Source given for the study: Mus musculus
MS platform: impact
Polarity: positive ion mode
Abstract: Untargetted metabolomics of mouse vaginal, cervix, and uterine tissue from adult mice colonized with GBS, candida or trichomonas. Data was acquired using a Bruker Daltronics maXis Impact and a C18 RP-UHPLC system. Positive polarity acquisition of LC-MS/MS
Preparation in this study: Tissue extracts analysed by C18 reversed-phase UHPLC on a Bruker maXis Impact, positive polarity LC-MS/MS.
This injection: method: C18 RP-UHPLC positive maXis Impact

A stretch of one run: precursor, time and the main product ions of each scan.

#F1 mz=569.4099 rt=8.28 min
    93.073, 22
    107.087, 22
    158.969, 31
    161.136, 21
    226.958, 28
    261.142, 25
    269.138, 36
    506.294, 24
    566.403, 84
    567.319, 49
    567.392, 337
    567.821, 19
    569.410, 1000

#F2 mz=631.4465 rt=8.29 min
    149.098, 9
    184.075, 8
    195.106, 7
    284.269, 7
    305.132, 7
    321.246, 8
    333.171, 19
    333.211, 17
    335.225, 11
    519.343, 7
    587.338, 7
    589.362, 21
    628.431, 24
    628.913, 7
    629.319, 8
    629.415, 88
    629.461, 133
    631.447, 1000

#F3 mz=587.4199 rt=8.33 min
    115.078, 10
    261.147, 30
    285.272, 11
    317.176, 18
    333.212, 10
    411.367, 61
    441.324, 12
    519.261, 10
    558.024, 10
    584.391, 21
    584.882, 16
    585.314, 11
    585.382, 43
    585.439, 202
    587.418, 1000

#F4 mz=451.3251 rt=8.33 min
    135.119, 43
    283.267, 58
    407.335, 59
    437.344, 60
    449.305, 63
    451.325, 1000

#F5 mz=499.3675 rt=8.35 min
    109.105, 7
    184.892, 8
    321.317, 7
    453.345, 16
    496.385, 8
    497.287, 25
    497.381, 72
    499.368, 1000

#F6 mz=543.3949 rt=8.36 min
    233.118, 12
    249.152, 32
    507.347, 19
    541.294, 19
    541.413, 135
    543.394, 1000

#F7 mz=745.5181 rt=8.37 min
    309.282, 6
    310.285, 12
    429.375, 8
    742.503, 19
    743.354, 8
    743.478, 36
    745.517, 1000

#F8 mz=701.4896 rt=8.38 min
    90.978, 5
    184.075, 11
    226.953, 16
    309.285, 10
    310.290, 8
    697.983, 6
    698.475, 10
    699.444, 25
    701.491, 1000

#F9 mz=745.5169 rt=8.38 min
    158.967, 12
    184.073, 19
    310.293, 22
    313.276, 11
    429.384, 16
    604.535, 12
    741.988, 14
    742.473, 32
    742.521, 45
    743.501, 75
    745.518, 1000

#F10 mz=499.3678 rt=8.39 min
    158.966, 104
    226.955, 73
    478.338, 66
    496.369, 56
    497.327, 195
    497.379, 334
    497.829, 40
    499.365, 1000

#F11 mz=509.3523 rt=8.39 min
    89.062, 66
    135.116, 54
    340.185, 76
    449.347, 74
    465.346, 144
    477.353, 63
    506.356, 185
    506.467, 82
    507.338, 394
    507.367, 496
    509.352, 1000

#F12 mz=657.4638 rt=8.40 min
    310.282, 6
    589.359, 6
    654.452, 11
    654.927, 6
    655.375, 11
    655.453, 23
    657.464, 1000

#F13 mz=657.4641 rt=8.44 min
    137.136, 10
    184.076, 10
    252.881, 12
    293.187, 10
    305.175, 9
    654.447, 35
    654.935, 9
    655.343, 13
    655.394, 19
    655.447, 47
    657.464, 1000

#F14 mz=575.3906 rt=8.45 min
    406.225, 41
    540.369, 33
    572.375, 51
    572.433, 63
    573.424, 289
    575.393, 1000

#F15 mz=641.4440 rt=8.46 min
    117.093, 16
    121.104, 7
    175.136, 12
    211.103, 8
    305.160, 23
    345.211, 7
    638.267, 6
    638.410, 20
    638.907, 12
    639.332, 9
    639.437, 49
    639.930, 10
    641.445, 1000

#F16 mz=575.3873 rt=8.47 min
    313.281, 35
    337.105, 47
    439.350, 47
    572.343, 40
    572.414, 126
    573.174, 52
    573.402, 253
    573.886, 34
    575.392, 1000

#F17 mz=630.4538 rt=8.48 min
    81.032, 124
    117.093, 458
    175.135, 244
    186.131, 98
    217.034, 139
    226.954, 178
    233.180, 199
    333.170, 117
    333.210, 99
    371.248, 121
    389.269, 144
    443.342, 94
    447.298, 152
    448.302, 119
    505.346, 193
    533.378, 95
    621.435, 118
    626.920, 242
    627.445, 1000
    627.925, 218
    628.445, 537
    630.457, 595

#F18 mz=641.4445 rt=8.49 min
    117.093, 11
    184.074, 5
    227.133, 10
    305.161, 21
    415.241, 8
    447.297, 8
    638.425, 10
    639.445, 25
    641.444, 1000

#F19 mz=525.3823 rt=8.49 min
    184.895, 22
    209.082, 28
    211.096, 109
    267.123, 30
    313.279, 55
    522.358, 59
    523.367, 692
    525.383, 1000

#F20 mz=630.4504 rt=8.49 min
    115.079, 202
    117.091, 343
    157.124, 135
    175.136, 398
    217.035, 109
    226.954, 185
    233.177, 105
    234.180, 131
    313.206, 133
    329.203, 103
    331.191, 109
    333.176, 188
    333.211, 142
    389.255, 208
    447.296, 220
    505.335, 189
    563.378, 153
    621.425, 164
    626.917, 318
    627.444, 1000
    628.393, 207
    628.442, 332

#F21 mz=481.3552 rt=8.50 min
    125.100, 43
    189.115, 46
    478.348, 99
    479.342, 189
    481.355, 1000

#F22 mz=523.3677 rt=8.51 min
    184.892, 24
    209.082, 34
    211.097, 50
    267.128, 32
    313.278, 22
    520.382, 40
    521.352, 672
    523.367, 1000

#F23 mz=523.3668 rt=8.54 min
    184.890, 25
    252.881, 19
    483.353, 16
    520.340, 21
    520.388, 14
    520.497, 12
    521.352, 288
    523.369, 1000

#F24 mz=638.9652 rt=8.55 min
    117.093, 242
    139.080, 91
    157.123, 84
    175.135, 124
    184.079, 84
    226.959, 88
    233.180, 151
    303.147, 392
    305.161, 111
    313.204, 86
    331.214, 112
    366.358, 82
    389.253, 232
    447.306, 205
    448.301, 93
    505.337, 109
    529.386, 94
    563.374, 167
    635.444, 395
    636.427, 346
    637.442, 1000

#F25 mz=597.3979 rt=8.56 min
    125.097, 67
    261.133, 199
    428.234, 92
    497.397, 50
    574.398, 99
    594.405, 190
    594.872, 55
    595.369, 95
    595.420, 249
    597.399, 1000

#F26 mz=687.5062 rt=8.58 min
    184.075, 81
    349.189, 319
    684.445, 59
    684.491, 72
    685.389, 47
    685.494, 290
    685.945, 38
    687.509, 1000

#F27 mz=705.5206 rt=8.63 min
    133.084, 17
    158.970, 13
    184.071, 23
    190.905, 19
    226.953, 68
    537.367, 12
    542.445, 33
    543.452, 19
    605.554, 13
    702.473, 38
    702.525, 61
    703.499, 105
    705.522, 1000

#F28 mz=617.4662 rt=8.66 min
    287.950, 17
    317.175, 85
    331.958, 41
    333.959, 16
    349.970, 16
    351.966, 38
    393.976, 66
    413.984, 60
    415.978, 65
    455.992, 64
    457.988, 19
    476.000, 89
    477.995, 152
    540.012, 474
    541.005, 16
    558.023, 140
    602.045, 18
    614.448, 22
    615.442, 109
    615.899, 16
    617.468, 1000

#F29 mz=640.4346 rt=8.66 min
    133.092, 25
    157.125, 21
    283.267, 22
    305.162, 63
    317.177, 52
    637.420, 107
    637.488, 44
    637.920, 43
    638.367, 25
    638.411, 79
    638.920, 32
    640.434, 1000

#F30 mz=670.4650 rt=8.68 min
    117.092, 9
    226.955, 7
    622.058, 5
    667.430, 16
    667.518, 27
    667.902, 8
    667.956, 9
    668.451, 16
    668.509, 16
    668.942, 6
    670.465, 1000
